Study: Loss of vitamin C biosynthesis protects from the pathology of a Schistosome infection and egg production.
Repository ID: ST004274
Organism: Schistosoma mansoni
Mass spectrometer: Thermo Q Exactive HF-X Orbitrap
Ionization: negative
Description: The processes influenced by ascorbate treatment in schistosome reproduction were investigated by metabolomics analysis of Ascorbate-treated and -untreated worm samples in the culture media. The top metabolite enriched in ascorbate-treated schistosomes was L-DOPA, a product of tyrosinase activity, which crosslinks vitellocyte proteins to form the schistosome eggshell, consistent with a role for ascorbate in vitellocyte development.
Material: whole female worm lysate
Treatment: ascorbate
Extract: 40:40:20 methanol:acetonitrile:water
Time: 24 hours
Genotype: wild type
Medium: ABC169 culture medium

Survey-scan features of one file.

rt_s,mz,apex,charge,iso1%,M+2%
527,114.056,4.6e6,-,-,-
528,558.064,7.0e6,1,15,4
529,89.024,5.8e6,-,-,-
529,78.959,4.4e6,-,-,-
530,96.970,1.2e7,-,-,-
530,333.060,1.2e7,1,9,3
530,229.012,2.9e6,-,-,-
533,96.970,1.8e7,-,-,-
535,255.233,1.3e7,-,-,-
535,323.029,6.9e6,1,9,2
536,96.970,2.8e7,-,-,-
537,78.959,1.3e7,-,-,-
540,338.989,5.5e6,1,8,3
540,168.991,5.4e6,1,4,-
542,606.074,1.9e7,1,20,5
542,229.012,7.7e6,-,-,-
543,96.970,4.5e7,-,-,-
543,89.024,5.5e6,-,-,-
545,78.959,2.5e7,-,-,-
545,141.017,3.2e6,-,-,-
546,96.970,6.6e7,1,0,1
546,78.959,2.6e7,-,-,-
546,229.012,1.2e7,1,5,1
546,194.947,6.9e6,-,-,-
546,176.936,3.8e6,-,-,-
548,78.959,2.5e7,-,-,-
548,117.019,8.4e6,1,3,-
550,117.019,4.3e6,-,-,-
550,114.056,3.9e6,-,-,-
550,94.981,3.3e6,-,-,-
551,426.022,5.2e7,1,11,2
551,179.056,3.1e6,-,-,-
552,259.023,1.3e7,1,6,2
554,133.014,1.5e7,-,-,-
556,96.970,2.2e7,-,-,-
556,119.035,1.1e7,-,-,-
556,114.056,3.6e6,-,-,-
557,121.030,8.6e6,-,-,-
560,166.023,3.8e6,-,-,-
561,133.014,2.8e7,-,-,-
561,289.033,3.0e6,1,7,3
562,145.014,3.0e6,1,5,-
564,121.030,8.2e6,-,-,-
571,133.014,6.0e7,1,4,1
571,119.035,1.1e7,-,-,-
571,89.024,5.2e6,-,-,-
571,236.988,4.5e6,1,4,3
571,115.004,3.9e6,1,5,-
573,121.030,8.4e6,-,-,-
574,133.014,6.0e7,1,4,-
574,89.024,5.2e6,-,-,-
575,155.002,6.0e6,-,-,-
576,199.969,3.1e6,1,3,8
577,119.035,1.1e7,-,-,-
579,362.051,8.4e6,1,11,1
580,259.023,2.1e7,1,6,2
580,96.970,5.4e6,-,-,-
580,565.048,4.4e6,1,17,4
584,166.023,3.5e6,-,-,-
589,121.030,8.8e6,-,-,-
590,165.019,4.1e7,-,-,-
592,88.040,4.1e6,-,-,-
596,505.988,2.3e7,1,11,3
596,426.022,4.1e6,1,10,2
596,587.979,4.1e6,1,22,13
596,78.959,2.8e6,-,-,-
597,263.475,6.4e6,2,17,-
597,293.486,4.2e6,2,24,-
597,88.040,4.1e6,-,-,-
599,119.035,1.1e7,-,-,-
604,119.035,1.2e7,-,-,-
604,402.995,3.7e6,1,11,3
607,88.040,3.8e6,-,-,-
610,119.035,1.0e7,-,-,-
611,89.024,4.4e6,-,-,-
612,119.035,1.1e7,-,-,-
612,121.030,7.9e6,-,-,-
613,155.002,5.7e6,-,-,-
618,96.960,8.0e6,-,-,-
619,184.986,5.8e6,1,3,1
620,119.035,1.1e7,-,-,-
621,255.233,1.2e7,-,-,-
621,89.024,4.2e6,-,-,-
621,282.953,3.4e6,1,3,6
625,96.960,1.9e8,1,0,4
625,216.910,3.8e6,-,-,-
627,96.960,2.0e8,1,0,4
627,194.928,7.2e7,1,0,9
630,119.035,1.4e7,-,-,-
630,94.981,3.2e6,-,-,-
633,96.960,7.2e7,-,-,-
642,119.035,1.2e7,-,-,-
643,89.024,3.9e6,-,-,-
644,191.020,1.1e7,-,-,-
644,121.030,6.8e6,-,-,-
644,88.040,3.1e6,-,-,-
647,442.017,4.8e6,1,11,-
650,121.030,5.3e6,-,-,-
656,294.994,5.1e6,1,4,4
657,89.024,3.9e6,-,-,-
658,111.009,7.1e6,1,5,-
659,191.020,1.0e8,1,6,1
662,111.009,7.2e6,1,5,-
663,119.035,1.2e7,-,-,-
669,89.024,3.8e6,-,-,-
669,88.040,2.9e6,-,-,-
671,173.009,4.7e6,1,6,-
674,338.989,9.4e6,1,7,2
684,89.024,4.1e6,-,-,-
685,119.035,1.2e7,-,-,-
696,119.035,1.1e7,-,-,-
704,116.929,5.7e6,-,-,-
707,121.030,4.7e6,-,-,-
708,194.906,1.2e7,-,-,-
710,119.035,1.1e7,-,-,-
711,141.017,5.0e6,-,-,-
717,89.024,4.0e6,-,-,-
718,121.030,5.2e6,-,-,-
725,121.030,8.2e6,-,-,-
726,116.929,1.1e7,-,-,-
726,89.024,3.7e6,-,-,-
730,119.035,1.2e7,-,-,-
730,145.098,1.1e7,1,0,-
730,121.030,6.4e6,-,-,-
731,194.906,2.3e7,1,0,2
731,116.929,1.3e7,1,0,-
731,195.906,3.4e6,1,8,-
734,116.929,1.3e7,-,-,-
734,134.895,3.6e6,-,-,-
734,179.014,2.9e6,-,-,-
736,119.035,1.2e7,-,-,-
738,255.233,1.3e7,-,-,-
738,119.035,1.0e7,-,-,-
745,119.035,1.2e7,-,-,-
747,116.929,5.9e6,-,-,-
748,173.104,6.5e6,-,-,-
748,89.024,3.9e6,-,-,-
751,194.906,9.0e6,-,-,-
751,121.030,6.4e6,-,-,-
754,173.104,8.2e6,-,-,-
757,119.035,1.2e7,-,-,-
761,119.035,1.0e7,-,-,-
761,179.014,3.3e6,-,-,-
763,121.030,5.6e6,-,-,-
768,119.035,1.2e7,-,-,-
770,121.030,5.9e6,-,-,-
770,89.024,4.2e6,-,-,-
774,194.906,5.7e6,-,-,-
778,119.035,1.1e7,-,-,-
779,121.030,6.9e6,-,-,-
779,89.024,4.0e6,-,-,-
779,179.056,3.4e6,-,-,-
783,119.035,1.1e7,-,-,-
786,89.024,4.2e6,-,-,-
787,121.030,4.8e6,-,-,-
791,121.030,7.9e6,-,-,-
792,194.906,6.9e6,-,-,-
792,221.025,3.3e6,-,-,-
798,119.035,1.1e7,-,-,-
800,121.030,8.0e6,-,-,-
800,194.906,6.1e6,-,-,-
803,221.025,3.3e6,-,-,-
806,119.035,1.1e7,-,-,-
808,255.233,9.6e6,-,-,-
809,221.025,3.5e6,-,-,-
812,165.019,3.8e7,1,8,-
813,121.030,8.6e6,-,-,-
813,155.002,6.1e6,-,-,-
818,119.035,1.2e7,-,-,-
822,119.035,1.1e7,-,-,-
823,121.030,8.4e6,1,0,-
823,141.017,6.2e6,-,-,-
826,221.025,3.6e6,-,-,-
826,89.024,3.1e6,-,-,-
829,119.035,1.2e7,-,-,-
834,119.035,1.0e7,-,-,-
841,221.025,3.8e6,-,-,-
841,166.023,2.9e6,-,-,-
843,119.035,1.2e7,-,-,-
843,121.030,7.0e6,-,-,-
843,179.014,4.5e6,-,-,-
845,121.030,8.1e6,-,-,-
846,119.035,1.1e7,-,-,-
846,221.025,3.7e6,-,-,-
848,121.030,7.1e6,-,-,-
849,194.906,5.0e6,1,1,-
851,119.035,1.1e7,-,-,-
851,221.025,3.9e6,-,-,-
853,89.024,3.3e6,-,-,-
855,179.056,2.9e6,-,-,-
859,141.017,6.0e6,1,4,-
860,121.030,8.2e6,-,-,-
863,121.030,7.3e6,-,-,-
864,119.035,1.1e7,-,-,-
864,194.906,4.5e6,-,-,-
864,166.023,2.8e6,-,-,-
867,283.264,5.4e6,-,-,-
